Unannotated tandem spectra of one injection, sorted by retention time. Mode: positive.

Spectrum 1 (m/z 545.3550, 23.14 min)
MID (5-25%): m/z 316.285 317.252 442.179 474.010 485.407 489.338 528.303
HIGH (25-60%): m/z 500.290 527.327
TOP (>60%): m/z 486.270

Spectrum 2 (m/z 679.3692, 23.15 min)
MID (5-25%): m/z 414.457 421.272
HIGH (25-60%): m/z 622.443 647.580 648.650 650.866
TOP (>60%): m/z 621.558 623.640 661.671 662.603

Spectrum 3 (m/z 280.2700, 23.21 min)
MID (5-25%): m/z 244.234 262.279
HIGH (25-60%): m/z 245.203
TOP (>60%): m/z 263.265

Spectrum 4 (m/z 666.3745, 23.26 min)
LOW (<5%): m/z 433.158
MID (5-25%): m/z 271.208 279.117 335.180 453.127 565.252
HIGH (25-60%): m/z 509.189
TOP (>60%): m/z 621.315

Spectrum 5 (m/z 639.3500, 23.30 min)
MID (5-25%): m/z 338.029 339.031 393.089 395.094 471.127 526.186 582.249
HIGH (25-60%): m/z 394.093
TOP (>60%): m/z 527.191 583.253

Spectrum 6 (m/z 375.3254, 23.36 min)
LOW (<5%): m/z 343.229
HIGH (25-60%): m/z 263.049
TOP (>60%): m/z 319.112

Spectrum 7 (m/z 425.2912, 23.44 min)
LOW (<5%): m/z 335.348 389.313
MID (5-25%): m/z 353.322 365.390 393.302
HIGH (25-60%): m/z 407.338
TOP (>60%): m/z 408.350

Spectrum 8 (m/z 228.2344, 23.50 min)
MID (5-25%): m/z 102.085 130.162 135.141 147.051 165.080 170.211 196.231
HIGH (25-60%): m/z 193.176 211.177
TOP (>60%): m/z 210.185

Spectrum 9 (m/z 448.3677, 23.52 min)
MID (5-25%): m/z 348.652 430.398 431.262
HIGH (25-60%): m/z 403.315
TOP (>60%): m/z 171.103

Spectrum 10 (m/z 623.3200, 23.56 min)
MID (5-25%): m/z 361.099 433.218 434.214 435.228 510.283 614.658
HIGH (25-60%): m/z 511.240 566.355
TOP (>60%): m/z 417.176 567.302

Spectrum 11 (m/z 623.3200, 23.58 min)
MID (5-25%): m/z 272.225 337.274 433.295 434.157 510.275 614.365
HIGH (25-60%): m/z 417.176 511.226 566.330
TOP (>60%): m/z 567.318

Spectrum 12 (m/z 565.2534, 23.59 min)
HIGH (25-60%): m/z 215.144 282.280 310.314 335.180 377.093 453.126
TOP (>60%): m/z 223.053 271.207 279.117 509.191

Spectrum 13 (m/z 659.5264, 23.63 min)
MID (5-25%): m/z 135.146 153.177 346.321 595.632 627.629 642.544
HIGH (25-60%): m/z 155.094 171.156
TOP (>60%): m/z 172.110 188.132

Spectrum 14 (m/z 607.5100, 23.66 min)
MID (5-25%): m/z 278.251 335.207 336.205 337.244 591.532 596.023
HIGH (25-60%): m/z 590.572 598.848
TOP (>60%): m/z 551.342 589.467

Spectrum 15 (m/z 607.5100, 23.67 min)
MID (5-25%): m/z 272.239 294.304 337.328
HIGH (25-60%): m/z 172.122 283.271 495.302 590.504 599.273
TOP (>60%): m/z 551.325 589.430

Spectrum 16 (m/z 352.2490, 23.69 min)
MID (5-25%): m/z 164.149 165.158 193.042 210.102 310.273 317.295
HIGH (25-60%): m/z 194.085 306.198
TOP (>60%): m/z 334.323 335.247

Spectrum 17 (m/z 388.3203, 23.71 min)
MID (5-25%): m/z 221.124 231.103 232.915 248.281 315.180 332.279 344.288
HIGH (25-60%): m/z 274.326 370.358
TOP (>60%): m/z 371.299

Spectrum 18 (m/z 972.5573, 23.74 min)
LOW (<5%): m/z 556.523 738.625 897.569
MID (5-25%): m/z 352.196
TOP (>60%): m/z 643.404

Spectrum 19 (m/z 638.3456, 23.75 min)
MID (5-25%): m/z 337.026 393.088 394.093 525.184 581.247
HIGH (25-60%): m/z 526.187
TOP (>60%): m/z 582.250

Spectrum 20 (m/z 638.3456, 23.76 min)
MID (5-25%): m/z 581.316 583.266 621.365
TOP (>60%): m/z 582.287

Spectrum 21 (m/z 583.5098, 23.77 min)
MID (5-25%): m/z 165.033 338.030 339.029 353.187 395.093 455.142
HIGH (25-60%): m/z 241.065 471.133
TOP (>60%): m/z 297.127 527.196

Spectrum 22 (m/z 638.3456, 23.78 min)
MID (5-25%): m/z 581.254 621.445
HIGH (25-60%): m/z 583.271
TOP (>60%): m/z 582.278

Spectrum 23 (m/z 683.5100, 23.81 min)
MID (5-25%): m/z 230.262 355.109 513.244 549.667 607.631 637.664 666.435
HIGH (25-60%): m/z 665.382
TOP (>60%): m/z 429.144 638.310

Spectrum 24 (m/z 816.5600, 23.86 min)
HIGH (25-60%): m/z 263.117 443.359 600.435 625.430 631.652 695.243 774.393
TOP (>60%): m/z 798.485 799.555 811.754

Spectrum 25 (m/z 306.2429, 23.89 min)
MID (5-25%): m/z 164.075 189.090 193.013 194.212 208.240 246.052 264.158 287.299 289.112
TOP (>60%): m/z 288.275

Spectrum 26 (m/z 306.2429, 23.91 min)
MID (5-25%): m/z 156.202 159.095 178.205 221.127 250.254 260.013
HIGH (25-60%): m/z 194.173 246.188
TOP (>60%): m/z 288.274 289.156

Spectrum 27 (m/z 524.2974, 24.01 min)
MID (5-25%): m/z 105.111 117.011 186.079 413.058 506.356
HIGH (25-60%): m/z 104.108 185.078 239.049
TOP (>60%): m/z 184.075 469.121

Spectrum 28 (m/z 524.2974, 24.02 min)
MID (5-25%): m/z 184.019 194.961 468.216 505.375 507.396
HIGH (25-60%): m/z 506.404
TOP (>60%): m/z 469.096

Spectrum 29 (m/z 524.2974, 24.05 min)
LOW (<5%): m/z 280.213 507.490
MID (5-25%): m/z 184.053 195.104 505.447
HIGH (25-60%): m/z 506.439
TOP (>60%): m/z 469.157

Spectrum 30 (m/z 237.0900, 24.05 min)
MID (5-25%): m/z 134.980 219.212
TOP (>60%): m/z 116.969 195.038

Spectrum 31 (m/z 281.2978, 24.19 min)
MID (5-25%): m/z 109.120 137.123 142.812 179.156 197.193 207.258 235.250 253.220
HIGH (25-60%): m/z 246.271
TOP (>60%): m/z 263.272

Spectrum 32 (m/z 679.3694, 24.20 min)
MID (5-25%): m/z 319.276 336.307 621.786 631.611 637.448
HIGH (25-60%): m/z 194.149 220.142 661.352
TOP (>60%): m/z 623.280 662.533

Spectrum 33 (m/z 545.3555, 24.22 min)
MID (5-25%): m/z 175.050 293.309 339.161 482.468 489.346 513.272 528.448 529.132
HIGH (25-60%): m/z 527.367
TOP (>60%): m/z 486.281

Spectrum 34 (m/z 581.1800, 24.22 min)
LOW (<5%): m/z 469.122
MID (5-25%): m/z 118.014 119.015 337.026 393.090 435.163 525.184 551.168
TOP (>60%): m/z 117.011

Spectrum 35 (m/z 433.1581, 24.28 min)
LOW (<5%): m/z 416.222
MID (5-25%): m/z 215.103 223.024 244.943 279.082 322.990 335.288 415.334
HIGH (25-60%): m/z 320.982
TOP (>60%): m/z 377.077

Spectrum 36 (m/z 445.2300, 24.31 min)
LOW (<5%): m/z 161.135
MID (5-25%): m/z 109.095 155.063 175.096 281.046 427.325 428.885
HIGH (25-60%): m/z 225.037 337.176
TOP (>60%): m/z 238.992

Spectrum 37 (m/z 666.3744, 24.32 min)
LOW (<5%): m/z 223.054
MID (5-25%): m/z 271.208 279.117 335.180 433.158 453.126 565.252
HIGH (25-60%): m/z 509.189
TOP (>60%): m/z 621.315

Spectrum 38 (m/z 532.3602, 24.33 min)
LOW (<5%): m/z 319.112
MID (5-25%): m/z 532.360
HIGH (25-60%): m/z 487.301
TOP (>60%): m/z 375.175 431.238

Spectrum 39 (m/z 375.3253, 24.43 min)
HIGH (25-60%): m/z 263.049
TOP (>60%): m/z 319.112

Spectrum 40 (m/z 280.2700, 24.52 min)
LOW (<5%): m/z 165.098 244.217
MID (5-25%): m/z 262.207
HIGH (25-60%): m/z 245.188
TOP (>60%): m/z 263.197

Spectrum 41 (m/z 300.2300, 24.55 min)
MID (5-25%): m/z 239.272 246.262 247.248 264.327 265.290 272.338
HIGH (25-60%): m/z 240.224 281.242
TOP (>60%): m/z 282.259 283.277

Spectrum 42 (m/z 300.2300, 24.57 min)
LOW (<5%): m/z 268.238
MID (5-25%): m/z 226.266 227.272 265.275
HIGH (25-60%): m/z 281.250
TOP (>60%): m/z 282.272 283.325

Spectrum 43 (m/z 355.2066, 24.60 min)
LOW (<5%): m/z 149.037 225.069 269.133 283.229 299.089 301.240
MID (5-25%): m/z 159.022 285.012
HIGH (25-60%): m/z 215.085
TOP (>60%): m/z 355.206

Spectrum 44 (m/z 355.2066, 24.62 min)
LOW (<5%): m/z 149.034 269.128
MID (5-25%): m/z 267.005 281.222 282.313 299.176
HIGH (25-60%): m/z 158.992 283.237 337.316
TOP (>60%): m/z 215.071

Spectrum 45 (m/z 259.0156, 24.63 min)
LOW (<5%): m/z 83.104
MID (5-25%): m/z 113.018 164.989 179.052 192.973 229.054 241.163
TOP (>60%): m/z 146.979

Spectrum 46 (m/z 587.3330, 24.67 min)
MID (5-25%): m/z 331.252 511.363 570.441
HIGH (25-60%): m/z 339.231 480.951 500.326
TOP (>60%): m/z 340.297 341.289 529.367 569.524

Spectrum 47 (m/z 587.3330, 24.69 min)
MID (5-25%): m/z 331.120 500.323 511.266 531.306
HIGH (25-60%): m/z 339.177 570.373
TOP (>60%): m/z 340.274 341.269 529.342 569.373

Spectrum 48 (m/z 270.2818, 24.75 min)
LOW (<5%): m/z 71.090
MID (5-25%): m/z 234.258 252.246 253.126
TOP (>60%): m/z 158.135

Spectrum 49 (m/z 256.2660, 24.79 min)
MID (5-25%): m/z 181.126 182.193 183.221 184.192
HIGH (25-60%): m/z 220.237 221.241
TOP (>60%): m/z 201.177 202.222 238.286 239.264

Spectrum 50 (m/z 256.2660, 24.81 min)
MID (5-25%): m/z 183.231 184.188 200.238 228.216
HIGH (25-60%): m/z 220.185 221.204 239.217
TOP (>60%): m/z 201.201 202.190 238.235

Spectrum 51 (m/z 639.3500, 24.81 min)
MID (5-25%): m/z 353.191 394.093 395.094 526.186 582.250
HIGH (25-60%): m/z 527.191
TOP (>60%): m/z 583.254

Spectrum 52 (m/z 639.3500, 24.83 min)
MID (5-25%): m/z 582.285 584.339 622.403
TOP (>60%): m/z 583.324

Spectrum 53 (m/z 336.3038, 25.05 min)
MID (5-25%): m/z 233.212 252.319 266.232 280.238 281.309 291.224 320.064
HIGH (25-60%): m/z 301.227 318.352
TOP (>60%): m/z 319.234

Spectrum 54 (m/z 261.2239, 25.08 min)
LOW (<5%): m/z 187.077 233.186
MID (5-25%): m/z 135.051 147.106 149.111 161.036 163.100 173.083 177.135
TOP (>60%): m/z 243.172

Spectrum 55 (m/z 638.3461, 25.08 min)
MID (5-25%): m/z 393.089 394.093 525.184 526.188 581.247
TOP (>60%): m/z 582.251

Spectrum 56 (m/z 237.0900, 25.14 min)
MID (5-25%): m/z 134.980
TOP (>60%): m/z 116.969 195.038

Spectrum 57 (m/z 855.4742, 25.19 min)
MID (5-25%): m/z 614.181
TOP (>60%): m/z 670.193 726.262

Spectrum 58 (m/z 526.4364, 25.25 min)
MID (5-25%): m/z 339.297 340.284 470.153 507.527 508.664
TOP (>60%): m/z 327.174 509.410

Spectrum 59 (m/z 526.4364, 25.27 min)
MID (5-25%): m/z 339.297 340.311 470.170
TOP (>60%): m/z 327.204 509.454

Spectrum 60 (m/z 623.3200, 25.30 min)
MID (5-25%): m/z 336.195 337.190 433.198 434.204 435.257 510.219
HIGH (25-60%): m/z 417.200 511.247 566.330
TOP (>60%): m/z 567.300

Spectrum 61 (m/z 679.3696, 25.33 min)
MID (5-25%): m/z 262.078
HIGH (25-60%): m/z 194.011 325.194 401.296 433.301 659.546 662.622
TOP (>60%): m/z 621.416 647.343 661.784

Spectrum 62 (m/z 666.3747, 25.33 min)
MID (5-25%): m/z 271.208 279.117 335.180 433.157 453.127 565.252
HIGH (25-60%): m/z 509.189
TOP (>60%): m/z 621.315

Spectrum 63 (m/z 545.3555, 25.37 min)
MID (5-25%): m/z 320.890 485.381 486.500 487.316 513.377 536.517
HIGH (25-60%): m/z 528.438
TOP (>60%): m/z 489.270 527.375 545.352

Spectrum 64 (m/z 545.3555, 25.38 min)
LOW (<5%): m/z 391.431
MID (5-25%): m/z 473.403 485.449 513.270
HIGH (25-60%): m/z 527.211 528.421
TOP (>60%): m/z 489.222

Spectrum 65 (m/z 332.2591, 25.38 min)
LOW (<5%): m/z 240.271
TOP (>60%): m/z 302.248

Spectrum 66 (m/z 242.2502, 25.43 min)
MID (5-25%): m/z 114.076 130.090 168.077 178.163 185.183 205.165 207.257
HIGH (25-60%): m/z 88.107 210.257
TOP (>60%): m/z 224.193

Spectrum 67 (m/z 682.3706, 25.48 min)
MID (5-25%): m/z 245.126 266.139 337.027 393.089 637.309
HIGH (25-60%): m/z 525.183
TOP (>60%): m/z 581.247

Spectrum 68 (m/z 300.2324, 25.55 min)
LOW (<5%): m/z 142.142 200.138 226.111 231.007 240.253 272.331
MID (5-25%): m/z 281.244
HIGH (25-60%): m/z 282.322 283.253
TOP (>60%): m/z 300.229

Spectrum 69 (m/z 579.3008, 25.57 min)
MID (5-25%): m/z 147.118 213.054 259.015 279.116 309.032 465.181 523.111 549.159
HIGH (25-60%): m/z 391.014
TOP (>60%): m/z 117.011

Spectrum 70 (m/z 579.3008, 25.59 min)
MID (5-25%): m/z 391.019 433.124 464.409 534.226 561.534 570.596
HIGH (25-60%): m/z 521.126
TOP (>60%): m/z 465.198 523.155 549.154

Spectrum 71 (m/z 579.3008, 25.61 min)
MID (5-25%): m/z 335.164 391.075 433.206 561.534 562.609 570.560
HIGH (25-60%): m/z 521.191
TOP (>60%): m/z 465.202 523.167 549.139

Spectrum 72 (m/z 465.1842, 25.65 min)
HIGH (25-60%): m/z 212.993 409.099
TOP (>60%): m/z 258.959

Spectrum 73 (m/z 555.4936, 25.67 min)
LOW (<5%): m/z 278.286 503.570
MID (5-25%): m/z 499.282 520.605 521.484 537.461
HIGH (25-60%): m/z 555.498
TOP (>60%): m/z 538.516

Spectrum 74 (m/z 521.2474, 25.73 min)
LOW (<5%): m/z 409.120
MID (5-25%): m/z 165.032 271.148
TOP (>60%): m/z 195.043 465.184 521.247

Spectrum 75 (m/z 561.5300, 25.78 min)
MID (5-25%): m/z 245.219 246.290 247.262 264.249 265.292 543.451 544.416
HIGH (25-60%): m/z 282.327 505.232
TOP (>60%): m/z 281.257

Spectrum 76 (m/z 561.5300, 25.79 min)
MID (5-25%): m/z 245.255 246.237 264.221 265.232 505.204 543.402 544.340
HIGH (25-60%): m/z 280.230
TOP (>60%): m/z 281.197 282.171

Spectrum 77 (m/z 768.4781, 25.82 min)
MID (5-25%): m/z 376.327 431.385 432.363 639.524
HIGH (25-60%): m/z 433.335 487.468 627.736 696.405
TOP (>60%): m/z 488.386 489.309

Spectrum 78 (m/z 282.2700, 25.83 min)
MID (5-25%): m/z 264.256
HIGH (25-60%): m/z 247.237
TOP (>60%): m/z 265.270

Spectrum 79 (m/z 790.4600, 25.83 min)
MID (5-25%): m/z 455.258
HIGH (25-60%): m/z 511.292
TOP (>60%): m/z 302.247

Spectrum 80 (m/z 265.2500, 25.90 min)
MID (5-25%): m/z 123.145 135.060 136.003 137.042 138.179 150.167 163.167 245.232 246.297
TOP (>60%): m/z 247.199

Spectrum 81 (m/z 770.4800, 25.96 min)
MID (5-25%): m/z 283.203 489.530 713.698 753.531
HIGH (25-60%): m/z 491.355 629.635 630.933 714.333 752.508
TOP (>60%): m/z 338.266

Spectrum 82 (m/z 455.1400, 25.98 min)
MID (5-25%): m/z 185.108 213.206 227.102 311.198 315.773 381.289 391.227 399.274
TOP (>60%): m/z 375.272 437.343

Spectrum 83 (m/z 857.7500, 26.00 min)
MID (5-25%): m/z 369.185 539.953 686.017 727.730 779.523 801.438 841.598 849.197
HIGH (25-60%): m/z 848.043
TOP (>60%): m/z 578.543

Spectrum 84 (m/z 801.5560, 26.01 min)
MID (5-25%): m/z 203.119 728.440 783.785
HIGH (25-60%): m/z 784.543
TOP (>60%): m/z 219.154

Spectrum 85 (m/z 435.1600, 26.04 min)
MID (5-25%): m/z 245.003 279.118 321.035 323.006 435.166
HIGH (25-60%): m/z 280.109 322.030 377.132 379.086
TOP (>60%): m/z 378.113

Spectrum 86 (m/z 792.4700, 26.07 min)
MID (5-25%): m/z 521.465 549.656 774.283
HIGH (25-60%): m/z 304.244 511.255 512.271 651.661
TOP (>60%): m/z 302.210 303.233 513.231

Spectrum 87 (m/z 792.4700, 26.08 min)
MID (5-25%): m/z 456.186 521.627 651.621 774.572
HIGH (25-60%): m/z 304.334 511.397 512.254 513.238
TOP (>60%): m/z 302.324 303.218

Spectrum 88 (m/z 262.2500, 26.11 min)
LOW (<5%): m/z 121.150 165.105
MID (5-25%): m/z 95.095 135.109 147.157 151.148 163.188 179.158 207.221
TOP (>60%): m/z 245.182

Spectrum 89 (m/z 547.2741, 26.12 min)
MID (5-25%): m/z 341.136 366.361 487.423 499.108 530.529 538.842 541.821
HIGH (25-60%): m/z 331.257 529.406
TOP (>60%): m/z 491.324

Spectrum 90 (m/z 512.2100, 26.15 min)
HIGH (25-60%): m/z 455.139
TOP (>60%): m/z 456.143 512.206

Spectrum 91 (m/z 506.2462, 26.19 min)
MID (5-25%): m/z 433.102 488.502
TOP (>60%): m/z 489.239

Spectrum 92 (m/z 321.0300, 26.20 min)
LOW (<5%): m/z 141.028 303.027
MID (5-25%): m/z 159.055 165.028 174.951 239.049 254.965
HIGH (25-60%): m/z 241.010
TOP (>60%): m/z 146.971 223.015

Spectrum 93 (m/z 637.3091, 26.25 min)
LOW (<5%): m/z 469.122
MID (5-25%): m/z 337.026 393.090 637.311
HIGH (25-60%): m/z 525.184
TOP (>60%): m/z 581.248

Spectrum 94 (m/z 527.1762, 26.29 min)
MID (5-25%): m/z 470.160 509.432 510.483
TOP (>60%): m/z 471.120

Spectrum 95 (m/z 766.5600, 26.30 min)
HIGH (25-60%): m/z 487.300
TOP (>60%): m/z 375.175 431.238

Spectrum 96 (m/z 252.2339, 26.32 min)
MID (5-25%): m/z 137.130 175.955 209.828 216.117 217.192 229.182
HIGH (25-60%): m/z 192.212 235.264 243.300
TOP (>60%): m/z 234.163

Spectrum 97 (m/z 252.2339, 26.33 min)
MID (5-25%): m/z 56.967 123.064 136.076 149.184 153.062 192.194 209.133
HIGH (25-60%): m/z 217.179
TOP (>60%): m/z 234.041 235.244

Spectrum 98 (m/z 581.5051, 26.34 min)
LOW (<5%): m/z 295.112
MID (5-25%): m/z 147.118 239.048 469.121
HIGH (25-60%): m/z 337.026
TOP (>60%): m/z 393.089 525.184

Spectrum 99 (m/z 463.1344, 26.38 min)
MID (5-25%): m/z 235.241 323.718 333.341 407.244 427.425 428.507 435.184
HIGH (25-60%): m/z 454.225
TOP (>60%): m/z 445.293 446.298

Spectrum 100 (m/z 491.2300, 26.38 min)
LOW (<5%): m/z 165.074 212.191 263.237 280.268 378.097 478.030
MID (5-25%): m/z 379.100 434.161 435.164
TOP (>60%): m/z 491.227

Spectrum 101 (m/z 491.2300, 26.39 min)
LOW (<5%): m/z 435.749
MID (5-25%): m/z 377.099 378.099 433.138
HIGH (25-60%): m/z 379.090 434.189
TOP (>60%): m/z 435.132

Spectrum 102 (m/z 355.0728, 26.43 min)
MID (5-25%): m/z 265.273 281.195 282.254 283.285 284.923 319.322 320.374 338.285
HIGH (25-60%): m/z 337.270
TOP (>60%): m/z 266.970

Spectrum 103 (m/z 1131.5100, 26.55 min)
MID (5-25%): m/z 455.099
TOP (>60%): m/z 511.184 643.298

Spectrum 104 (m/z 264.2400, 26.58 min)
MID (5-25%): m/z 109.108 123.088 149.115 150.145 164.186 165.191 166.152 190.182 245.273
TOP (>60%): m/z 246.216

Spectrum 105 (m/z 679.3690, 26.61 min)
MID (5-25%): m/z 194.101 345.349 521.494 621.478 633.031
HIGH (25-60%): m/z 291.338 323.323
TOP (>60%): m/z 623.362 661.436 662.529

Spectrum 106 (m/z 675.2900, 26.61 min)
MID (5-25%): m/z 200.991 239.049 277.023 389.149 451.033 562.165
HIGH (25-60%): m/z 333.086 507.096 619.223
TOP (>60%): m/z 563.159

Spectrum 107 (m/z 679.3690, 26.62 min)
HIGH (25-60%): m/z 491.411 550.437 635.999 656.133
TOP (>60%): m/z 291.302 621.339 623.358 650.789 661.385 662.433

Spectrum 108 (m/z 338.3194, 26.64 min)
MID (5-25%): m/z 142.077 184.078 212.067 226.106 254.101 266.290 268.033
HIGH (25-60%): m/z 303.361
TOP (>60%): m/z 320.314 321.319

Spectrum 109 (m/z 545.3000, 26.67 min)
MID (5-25%): m/z 132.913 217.101 263.243 280.265 281.072 294.020 302.249 489.222
HIGH (25-60%): m/z 235.112
TOP (>60%): m/z 487.242

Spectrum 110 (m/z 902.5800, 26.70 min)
MID (5-25%): m/z 511.280 623.358 770.616 817.212 866.473 884.772 885.480
HIGH (25-60%): m/z 690.428 702.495
TOP (>60%): m/z 902.591

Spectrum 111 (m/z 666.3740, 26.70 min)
LOW (<5%): m/z 223.054
MID (5-25%): m/z 271.208 279.117 335.180 433.157 453.127 565.252
HIGH (25-60%): m/z 509.189
TOP (>60%): m/z 621.315

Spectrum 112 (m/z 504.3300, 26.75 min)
MID (5-25%): m/z 108.045 217.101 448.178 504.335
HIGH (25-60%): m/z 331.089 449.035 487.300
TOP (>60%): m/z 275.025 375.174 431.238

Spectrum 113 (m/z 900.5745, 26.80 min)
MID (5-25%): m/z 222.984 253.101 292.146 826.836 865.547 882.625
HIGH (25-60%): m/z 509.182 601.629 844.465
TOP (>60%): m/z 621.471

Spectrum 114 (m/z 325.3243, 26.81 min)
MID (5-25%): m/z 99.119 151.115 247.256 269.208 279.164 293.234 308.259 316.703
TOP (>60%): m/z 280.298 307.337

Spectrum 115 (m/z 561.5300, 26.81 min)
MID (5-25%): m/z 175.017 239.048 275.025 332.092 449.036 505.097 506.102 527.476 544.504
TOP (>60%): m/z 331.089

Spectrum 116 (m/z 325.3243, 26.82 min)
MID (5-25%): m/z 123.161 181.145 235.287 253.222 255.200 271.309 289.317 293.261
TOP (>60%): m/z 280.250 307.320

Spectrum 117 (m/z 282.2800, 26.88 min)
HIGH (25-60%): m/z 247.229
TOP (>60%): m/z 265.213

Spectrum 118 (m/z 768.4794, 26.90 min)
MID (5-25%): m/z 376.268 433.293 495.533 750.426 751.581
HIGH (25-60%): m/z 432.335 487.347 627.661
TOP (>60%): m/z 488.334 489.391

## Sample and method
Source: Mus musculus
Instrument: LTQ Orbitrap Velos
Preparation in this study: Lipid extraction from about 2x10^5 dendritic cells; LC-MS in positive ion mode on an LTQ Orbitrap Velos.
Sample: time: 24 h; treatment: West Nile virus wild type (WNV-NY); material: dendritic cells; method: lipidomics, positive mode, LTQ Orbitrap Velos
Project: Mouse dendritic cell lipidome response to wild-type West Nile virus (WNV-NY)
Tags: omics, proteomics, West Nile virus
